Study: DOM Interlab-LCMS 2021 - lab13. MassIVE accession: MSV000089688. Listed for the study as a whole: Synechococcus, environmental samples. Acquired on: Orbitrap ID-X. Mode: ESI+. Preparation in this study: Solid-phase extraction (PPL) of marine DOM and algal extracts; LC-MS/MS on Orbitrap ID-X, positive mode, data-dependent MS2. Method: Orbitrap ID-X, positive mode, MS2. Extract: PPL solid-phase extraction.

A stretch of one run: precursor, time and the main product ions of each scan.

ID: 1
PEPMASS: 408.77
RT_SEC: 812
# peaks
69.14/6
71.16/4
81.15/3
83.17/3
89.15/50
95.18/4
107.18/4
107.19/3
109.21/3
133.22/28
151.25/4
177.29/6
195.32/100
196.32/7
197.39/3
335.59/3
363.67/2
390.67/3
391.73/2
408.68/14
408.71/10
$$$$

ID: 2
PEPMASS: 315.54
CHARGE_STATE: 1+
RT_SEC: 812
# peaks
68.23/2
69.14/2
81.15/3
91.91/2
95.17/2
95.18/3
95.29/2
106.82/2
107.19/2
149.21/2
173.55/11
186.99/2
259.43/5
315.51/4
315.54/100
315.58/2
$$$$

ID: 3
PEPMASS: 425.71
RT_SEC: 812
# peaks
69.14/13
74.96/3
81.15/8
83.17/10
89.15/36
90.15/10
95.18/15
101.16/12
109.21/14
123.24/10
133.22/27
149.28/9
173.54/17
177.29/8
233.29/3
239.39/32
240.39/33
343.47/9
375.66/9
393.69/4
408.75/5
409.72/7
425.42/4
425.71/100
$$$$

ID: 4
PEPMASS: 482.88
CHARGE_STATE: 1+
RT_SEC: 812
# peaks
71.16/7
85.19/4
89.15/79
90.15/3
130.22/7
133.22/60
134.22/3
177.29/19
195.32/5
239.39/4
271.53/3
283.46/100
284.46/14
465.84/28
466.84/11
482.88/8
$$$$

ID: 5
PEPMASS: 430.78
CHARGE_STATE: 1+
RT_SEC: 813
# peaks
81.15/33
83.17/22
95.18/47
97.20/20
109.21/35
121.22/16
123.24/23
137.27/22
147.26/17
201.35/39
313.56/17
321.60/25
331.59/54
335.63/76
345.62/26
349.62/52
353.66/9
363.65/49
364.65/9
381.68/100
382.68/21
399.71/14
413.74/20
$$$$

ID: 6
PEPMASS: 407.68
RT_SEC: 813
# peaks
69.14/8
70.13/3
83.17/5
89.15/42
95.18/7
109.21/5
133.22/26
146.86/3
149.17/4
151.25/5
173.27/5
177.29/4
195.32/99
199.31/10
237.36/6
265.42/6
281.43/5
291.52/4
363.67/2
375.66/4
389.67/3
389.69/2
391.73/4
407.68/100
$$$$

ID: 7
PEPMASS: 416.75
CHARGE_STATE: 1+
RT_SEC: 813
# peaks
67.12/20
81.15/46
95.18/57
109.21/37
123.24/29
149.17/7
279.51/19
289.54/50
307.57/33
317.56/89
321.60/96
322.60/19
335.59/100
336.60/21
349.62/23
353.62/72
367.65/100
368.65/21
399.71/17
$$$$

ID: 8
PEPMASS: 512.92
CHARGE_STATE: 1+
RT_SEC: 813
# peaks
87.13/4
89.15/85
90.15/4
95.18/6
97.20/5
109.21/5
133.22/76
134.22/5
173.54/9
177.29/21
221.36/4
239.39/6
283.46/9
284.58/5
327.53/100
328.53/22
395.69/2
431.74/3
445.77/2
463.80/3
477.83/2
495.88/7
496.88/6
512.81/4
512.85/4
512.92/14
513.01/4
$$$$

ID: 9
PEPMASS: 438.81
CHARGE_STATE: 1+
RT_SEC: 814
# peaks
71.16/9
85.19/5
89.15/70
130.22/7
133.22/57
134.22/3
151.25/5
177.29/11
195.32/5
239.39/100
240.39/8
271.53/3
421.77/35
422.77/7
$$$$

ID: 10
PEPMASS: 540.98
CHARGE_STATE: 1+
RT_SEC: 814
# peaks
87.13/3
89.15/76
90.15/4
109.21/3
130.22/3
133.22/69
134.22/6
173.54/3
173.55/4
177.29/20
221.36/3
239.39/5
254.50/3
283.46/5
327.53/100
328.53/21
505.85/2
523.94/3
524.95/3
540.87/3
540.98/14
$$$$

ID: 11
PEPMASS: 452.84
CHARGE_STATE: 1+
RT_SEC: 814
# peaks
71.16/3
73.10/4
85.19/2
89.15/58
90.15/2
109.21/3
121.22/2
130.22/3
133.22/49
134.22/2
151.25/5
155.22/2
177.29/7
195.32/5
239.39/100
240.39/10
407.74/5
435.80/4
452.76/2
$$$$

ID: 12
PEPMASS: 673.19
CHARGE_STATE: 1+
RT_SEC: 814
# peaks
87.13/6
89.15/100
90.15/4
130.22/10
131.20/4
133.22/96
134.22/6
173.55/3
175.27/2
177.29/31
178.29/2
221.36/7
283.46/4
309.50/2
327.53/2
371.60/3
415.67/4
459.74/88
460.74/23
672.98/4
673.19/46
$$$$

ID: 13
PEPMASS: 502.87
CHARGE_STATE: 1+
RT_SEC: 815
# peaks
81.15/47
83.17/40
95.18/100
107.19/39
109.21/54
113.17/36
115.15/17
121.22/52
123.24/39
135.25/34
137.23/28
146.85/19
147.26/32
237.38/29
251.45/31
255.41/40
291.52/51
313.51/37
405.70/23
455.76/18
487.79/17
$$$$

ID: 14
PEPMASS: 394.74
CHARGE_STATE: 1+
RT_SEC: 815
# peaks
71.16/11
85.19/7
89.15/73
107.18/6
130.22/8
133.22/41
134.22/2
151.25/7
173.54/2
177.29/9
195.32/100
196.32/7
345.62/2
363.65/2
377.70/41
378.70/9
$$$$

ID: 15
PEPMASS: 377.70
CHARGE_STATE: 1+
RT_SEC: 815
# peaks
69.14/6
71.16/27
73.10/10
85.19/17
87.13/6
89.15/100
95.18/7
107.18/6
117.17/15
133.22/48
151.25/18
173.54/11
179.27/11
195.32/65
196.32/6
336.66/3
345.62/9
361.65/4
377.64/9
377.68/3
377.70/11
377.74/4
$$$$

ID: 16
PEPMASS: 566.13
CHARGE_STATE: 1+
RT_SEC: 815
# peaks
95.18/4
97.20/3
109.21/4
125.22/3
133.23/3
147.26/3
149.28/3
173.54/13
204.24/2
281.57/32
282.56/100
283.56/19
299.60/35
300.61/7
309.63/30
310.62/97
311.62/17
327.66/31
328.67/9
485.81/3
499.84/3
517.87/3
525.84/2
565.93/15
565.97/3
566.13/62
$$$$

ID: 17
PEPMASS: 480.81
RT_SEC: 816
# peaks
69.14/27
81.15/28
83.17/24
87.13/26
95.18/37
97.20/29
107.19/22
109.21/33
119.13/14
121.22/22
145.19/24
170.20/13
173.54/37
245.47/54
263.50/80
295.56/36
299.55/35
341.45/23
417.75/10
431.71/100
431.74/15
432.71/34
445.77/14
463.80/12
480.81/42
481.03/32
$$$$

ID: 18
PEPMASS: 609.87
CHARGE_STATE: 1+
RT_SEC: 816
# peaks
81.15/5
93.16/5
95.18/7
109.21/11
125.22/6
133.23/6
135.25/8
137.23/6
146.84/5
146.85/7
146.86/5
149.28/6
151.26/5
161.29/5
173.54/11
175.29/6
247.95/5
282.56/15
290.83/5
307.61/5
308.60/7
355.42/19
483.79/5
515.75/7
531.77/10
549.79/12
550.80/9
551.81/13
559.79/11
564.11/16
591.85/22
592.85/6
592.95/7
609.88/100
609.94/7
609.99/35
$$$$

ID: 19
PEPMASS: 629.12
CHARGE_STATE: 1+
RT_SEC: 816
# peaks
87.13/5
89.15/89
90.15/2
130.22/9
131.20/2
133.22/89
134.22/6
173.54/3
177.29/26
221.36/6
239.39/2
283.46/3
327.53/5
371.60/5
415.67/100
416.67/20
612.08/3
629.00/2
629.12/47
$$$$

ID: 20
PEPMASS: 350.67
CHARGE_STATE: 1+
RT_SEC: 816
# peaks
69.14/3
71.16/24
85.19/15
89.15/100
90.15/3
97.20/2
107.18/5
130.22/4
133.22/25
151.25/95
152.25/4
271.53/3
319.54/3
333.63/33
334.63/7
$$$$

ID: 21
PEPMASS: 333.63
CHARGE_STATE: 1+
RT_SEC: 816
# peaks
71.16/31
85.19/20
89.15/100
90.15/3
107.18/5
130.22/6
133.22/18
151.25/50
152.25/3
165.22/2
333.63/2
$$$$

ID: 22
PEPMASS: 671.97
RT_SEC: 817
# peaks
87.13/8
89.15/96
130.22/9
131.20/3
133.22/91
173.54/3
173.55/9
175.27/2
177.29/30
221.36/6
265.43/3
283.46/4
327.53/3
371.60/3
415.57/3
415.67/4
437.67/2
451.70/4
459.74/100
465.69/3
466.69/3
497.80/8
498.81/3
509.80/3
539.84/3
553.83/3
566.85/2
567.86/16
568.86/5
611.89/7
612.90/3
653.95/7
654.95/2
656.15/4
671.97/67
672.06/50
$$$$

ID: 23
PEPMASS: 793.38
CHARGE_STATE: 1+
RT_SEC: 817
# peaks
86.18/9
105.85/9
109.21/9
129.51/8
139.15/8
143.88/8
149.87/9
159.40/9
173.52/14
173.54/28
173.55/78
199.38/40
201.14/11
227.40/87
228.41/18
286.91/10
298.89/10
329.64/11
337.59/10
340.60/100
341.60/16
346.15/12
348.19/12
425.77/16
446.86/12
453.79/90
454.80/38
459.88/12
566.99/67
567.99/41
582.63/13
622.20/11
680.19/61
681.19/56
785.53/13
793.38/15
$$$$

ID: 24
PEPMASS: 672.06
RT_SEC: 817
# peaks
87.13/8
89.15/99
130.22/8
131.20/6
133.22/97
173.54/10
175.27/3
177.29/33
221.36/7
239.39/3
283.46/4
309.50/2
327.53/3
371.60/4
415.57/3
415.67/5
459.74/100
497.80/9
498.81/3
551.81/2
567.86/7
568.86/3
611.89/4
656.15/2
671.97/28
672.06/44
$$$$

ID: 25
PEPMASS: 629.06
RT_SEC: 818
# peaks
87.13/5
89.15/100
90.15/3
130.22/3
131.20/4
133.22/92
134.22/6
173.54/5
175.27/2
177.29/26
178.29/3
221.36/6
283.46/3
309.50/3
327.53/3
371.60/4
415.67/87
416.67/23
629.12/31
$$$$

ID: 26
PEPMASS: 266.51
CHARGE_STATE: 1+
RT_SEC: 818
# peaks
61.00/4
63.27/3
64.73/3
65.05/3
67.29/3
83.17/6
85.96/3
100.21/20
121.22/7
138.26/18
143.26/6
146.85/5
146.86/5
157.58/4
173.54/4
176.88/3
181.45/4
184.04/3
192.89/3
225.42/100
226.42/3
266.44/4
266.45/4
266.51/34
$$$$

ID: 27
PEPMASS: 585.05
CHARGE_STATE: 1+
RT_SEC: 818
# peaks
87.13/3
89.15/79
90.15/3
130.22/7
133.22/74
134.22/4
173.55/2
177.29/24
221.36/4
239.39/2
283.46/5
327.53/5
371.60/100
372.60/20
568.01/3
585.05/28
$$$$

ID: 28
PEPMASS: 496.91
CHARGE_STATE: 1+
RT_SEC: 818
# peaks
89.15/63
90.15/2
130.22/2
133.22/47
134.22/3
177.29/15
195.32/4
239.39/4
283.46/100
284.46/16
479.87/4
496.91/5
$$$$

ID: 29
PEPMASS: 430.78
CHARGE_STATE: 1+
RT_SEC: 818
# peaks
81.15/34
83.17/17
95.18/37
97.20/14
109.21/45
121.22/14
123.24/24
245.47/15
263.50/15
303.57/17
321.60/17
331.59/51
335.63/39
349.62/99
350.62/20
353.66/8
363.65/18
381.68/100
382.68/19
399.71/7
413.74/17
$$$$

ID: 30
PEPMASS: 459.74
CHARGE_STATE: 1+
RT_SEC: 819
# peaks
73.14/6
81.15/5
83.17/8
85.19/5
89.15/100
95.18/8
101.20/5
109.21/7
121.22/5
123.24/5
130.22/11
145.27/59
173.54/5
173.55/10
175.19/33
201.23/6
216.26/5
245.30/3
263.33/8
319.45/57
320.45/10
392.68/6
392.71/2
393.69/3
410.71/4
419.69/2
428.73/4
429.75/4
441.74/3
459.74/12
459.76/23
459.80/5
$$$$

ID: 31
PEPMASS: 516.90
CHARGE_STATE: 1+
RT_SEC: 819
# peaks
81.15/100
95.18/88
97.20/39
107.19/37
109.21/65
121.22/61
123.24/46
135.25/49
149.28/36
173.54/39
173.55/64
241.38/37
277.49/57
279.51/41
309.55/70
323.58/34
375.66/32
399.72/28
403.68/42
417.75/67
435.74/62
436.75/30
449.81/46
467.80/47
468.80/32
481.87/24
516.85/38
516.88/22
$$$$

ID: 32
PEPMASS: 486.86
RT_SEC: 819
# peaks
69.14/13
81.15/15
83.17/11
95.18/26
97.20/11
109.21/26
121.22/13
123.24/11
133.23/14
135.25/14
137.27/11
165.29/11
167.27/13
193.31/11
313.58/11
359.65/23
369.64/11
377.68/11
387.67/47
388.68/19
391.71/6
401.70/10
405.70/31
406.71/9
419.73/44
419.76/7
420.73/20
437.76/18
451.79/12
452.79/7
455.73/7
486.78/100
486.81/7
$$$$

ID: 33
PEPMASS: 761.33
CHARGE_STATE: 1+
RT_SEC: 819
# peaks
87.13/7
89.15/70
130.22/8
133.22/96
134.22/6
157.97/2
173.54/17
173.55/3
175.27/5
177.29/34
178.29/4
221.36/7
250.85/2
254.27/3
265.43/5
283.46/4
309.50/4
327.53/5
371.60/5
441.71/3
457.29/3
459.74/3
483.32/3
503.81/5
547.88/100
548.88/35
744.29/3
745.29/5
761.33/87
$$$$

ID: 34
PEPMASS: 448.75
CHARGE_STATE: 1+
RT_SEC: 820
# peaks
67.12/12
81.15/30
83.17/9
95.18/35
109.21/20
121.22/9
123.24/16
137.27/15
173.30/9
173.55/10
201.31/20
243.45/11
245.38/19
261.48/16
293.54/100
294.54/12
399.65/23
399.68/4
400.66/4
408.66/3
417.72/11
431.75/3
448.76/13
448.79/5
$$$$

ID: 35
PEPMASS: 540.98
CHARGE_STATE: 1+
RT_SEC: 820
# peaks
89.15/68
90.15/2
130.22/7
133.22/73
134.22/5
173.54/3
177.29/18
221.36/3
239.39/5
283.46/5
327.53/100
328.53/21
523.94/3
540.98/14
$$$$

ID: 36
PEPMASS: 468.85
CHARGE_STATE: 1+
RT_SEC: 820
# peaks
71.16/13
81.15/19
89.15/100
90.15/17
95.18/31
109.21/21
123.24/15
133.22/61
134.22/29
135.25/13
137.23/13
173.54/36
177.29/20
283.46/76
284.46/79
285.46/14
388.68/7
389.66/9
403.69/9
403.72/14
421.75/15
429.72/11
435.78/12
439.74/8
452.82/11
$$$$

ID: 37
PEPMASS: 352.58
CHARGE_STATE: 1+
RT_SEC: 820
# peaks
79.98/1
81.15/2
89.15/5
95.18/3
103.86/1
111.15/5
122.12/1
146.84/1
146.85/1
146.85/1
195.32/4
222.35/2
236.38/6
242.52/5
265.03/1
277.46/4
292.50/29
293.50/4
295.23/1
310.52/11
335.59/3
338.55/33
339.55/7
342.24/1
352.58/100
352.67/3
$$$$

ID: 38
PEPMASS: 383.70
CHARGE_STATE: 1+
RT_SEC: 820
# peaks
69.14/15
78.91/5
81.15/19
83.17/16
93.16/14
95.18/28
95.95/5
97.20/15
109.21/20
117.21/14
121.22/14
135.25/13
163.31/13
173.54/54
187.10/6
230.03/7
305.59/15
333.61/100
334.61/36
338.68/46
347.64/13
360.10/5
365.67/14
383.66/30
383.71/10
$$$$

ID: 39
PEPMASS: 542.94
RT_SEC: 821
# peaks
89.15/100
90.15/21
91.15/9
95.18/13
109.21/9
121.22/8
133.22/83
134.22/34
135.22/16
173.55/14
177.29/18
178.29/13
327.53/41
328.53/74
329.53/78
330.54/12
469.54/4
475.81/4
525.95/4
542.85/4
542.89/6
542.99/28
$$$$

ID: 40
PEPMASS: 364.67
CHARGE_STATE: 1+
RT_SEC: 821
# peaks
69.14/3
71.16/11
73.10/65
85.19/11
89.15/72
95.18/3
107.18/4
130.22/9
133.22/18
151.25/100
152.25/5
173.54/4
179.27/5
319.60/14
333.57/4
333.61/5
347.62/5
$$$$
